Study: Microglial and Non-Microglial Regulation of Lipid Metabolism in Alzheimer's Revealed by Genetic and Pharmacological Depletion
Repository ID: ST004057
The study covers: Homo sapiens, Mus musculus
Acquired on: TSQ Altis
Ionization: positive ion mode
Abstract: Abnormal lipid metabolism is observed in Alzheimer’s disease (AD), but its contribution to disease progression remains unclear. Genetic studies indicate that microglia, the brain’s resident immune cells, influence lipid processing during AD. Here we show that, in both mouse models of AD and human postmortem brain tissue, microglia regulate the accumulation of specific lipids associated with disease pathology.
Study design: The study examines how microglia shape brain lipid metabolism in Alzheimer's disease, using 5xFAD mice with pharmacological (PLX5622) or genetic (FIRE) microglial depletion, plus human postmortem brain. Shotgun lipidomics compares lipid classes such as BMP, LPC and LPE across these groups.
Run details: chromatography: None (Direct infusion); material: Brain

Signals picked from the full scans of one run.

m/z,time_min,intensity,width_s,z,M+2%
543.6,0.74,3.1e5,3,-,-
777.5,0.75,5.7e5,13,-,-
844.3,0.75,5.5e5,6,-,-
576.8,0.75,3.9e5,9,-,-
717.1,0.75,3.8e5,5,-,-
847.0,0.75,3.8e5,5,-,-
751.1,0.75,3.6e5,6,-,-
578.5,0.75,3.6e5,8,-,-
536.0,0.75,3.5e5,17,-,-
872.1,0.75,3.2e5,6,-,-
724.3,0.76,7.2e5,11,-,-
596.3,0.76,6.7e5,18,-,-
747.4,0.76,5.7e5,277,-,-
542.2,0.76,5.1e5,8,-,-
599.0,0.76,4.5e5,12,-,-
528.7,0.76,4.4e5,5,-,-
599.9,0.76,4.3e5,6,-,-
612.5,0.76,4.2e5,15,-,-
879.1,0.76,3.6e5,4,-,-
728.5,0.76,3.4e5,26,-,-
642.7,0.76,3.2e5,4,-,-
686.0,0.76,3.0e5,5,-,-
513.3,0.77,6.8e5,22,-,-
853.3,0.77,4.7e5,12,-,-
598.5,0.77,4.7e5,7,-,-
564.4,0.77,4.0e5,3,-,-
663.0,0.77,3.8e5,12,-,-
966.2,0.77,3.4e5,3,-,-
708.1,0.77,3.2e5,10,-,-
685.0,0.77,3.1e5,13,-,-
802.7,0.78,5.4e5,10,-,-
928.9,0.78,4.2e5,7,-,-
927.6,0.78,4.1e5,10,-,-
591.3,0.78,3.7e5,22,-,-
521.2,0.78,3.5e5,17,-,-
567.5,0.78,3.2e5,4,-,-
630.6,0.78,2.9e5,5,-,-
808.3,0.79,6.3e5,6,-,-
732.5,0.79,4.7e5,278,-,-
540.7,0.79,3.5e5,5,-,-
873.0,0.79,3.3e5,9,-,-
637.3,0.79,1.2e6,3,-,-
509.2,0.79,6.6e5,34,-,-
511.1,0.79,4.3e5,21,-,-
527.2,0.79,4.0e5,18,-,-
960.9,0.79,3.9e5,8,-,-
686.5,0.79,3.9e5,271,-,-
906.3,0.79,3.8e5,7,-,-
677.0,0.79,3.6e5,8,-,-
957.9,0.79,3.4e5,16,-,-
672.3,0.79,3.3e5,268,-,-
950.6,0.79,3.2e5,28,-,-
879.8,0.79,3.0e5,4,-,-
656.9,0.80,4.3e5,12,-,-
634.9,0.80,3.9e5,11,-,-
514.1,0.80,3.8e5,39,-,-
907.1,0.80,3.7e5,9,-,-
827.1,0.80,3.7e5,3,-,-
643.4,0.80,3.5e5,11,-,-
976.3,0.80,3.4e5,7,1,-
600.6,0.80,3.4e5,5,-,-
948.6,0.80,3.4e5,6,-,-
965.7,0.80,3.1e5,255,-,-
598.0,0.81,4.3e5,5,-,-
631.1,0.81,4.2e5,11,-,-
839.2,0.81,4.1e5,5,-,-
581.2,0.81,4.1e5,32,-,-
873.6,0.81,3.6e5,20,-,-
979.2,0.81,3.6e5,6,-,-
527.0,0.81,3.5e5,3,-,-
706.9,0.81,3.3e5,9,-,-
969.3,0.81,3.3e5,263,-,-
560.5,0.81,3.3e5,9,-,-
698.9,0.81,3.2e5,5,-,-
990.0,0.81,3.1e5,7,-,-
971.3,0.81,3.0e5,258,-,-
940.5,0.82,4.4e5,19,1,-
615.3,0.82,4.3e5,269,-,-
557.5,0.82,3.6e5,6,-,-
893.7,0.82,3.6e5,19,-,-
869.8,0.82,3.3e5,6,-,-
515.0,0.83,5.1e5,19,-,-
750.1,0.83,4.7e5,5,-,-
554.8,0.83,4.2e5,18,-,-
626.3,0.83,3.9e5,22,-,-
614.8,0.83,3.8e5,5,-,-
684.7,0.83,3.5e5,4,-,-
829.7,0.83,3.4e5,9,-,-
969.7,0.83,3.0e5,8,-,-
923.6,0.84,3.6e5,7,-,-
649.6,0.84,3.4e5,8,-,-
995.5,0.84,3.1e5,23,-,-
621.9,0.84,3.1e5,6,-,-
745.5,0.84,6.7e5,27,-,-
704.9,0.84,5.2e5,8,-,-
913.6,0.84,3.9e5,29,-,-
736.3,0.84,3.5e5,3,-,-
986.7,0.84,3.5e5,10,-,-
865.6,0.84,3.4e5,12,-,-
591.9,0.84,3.2e5,10,-,-
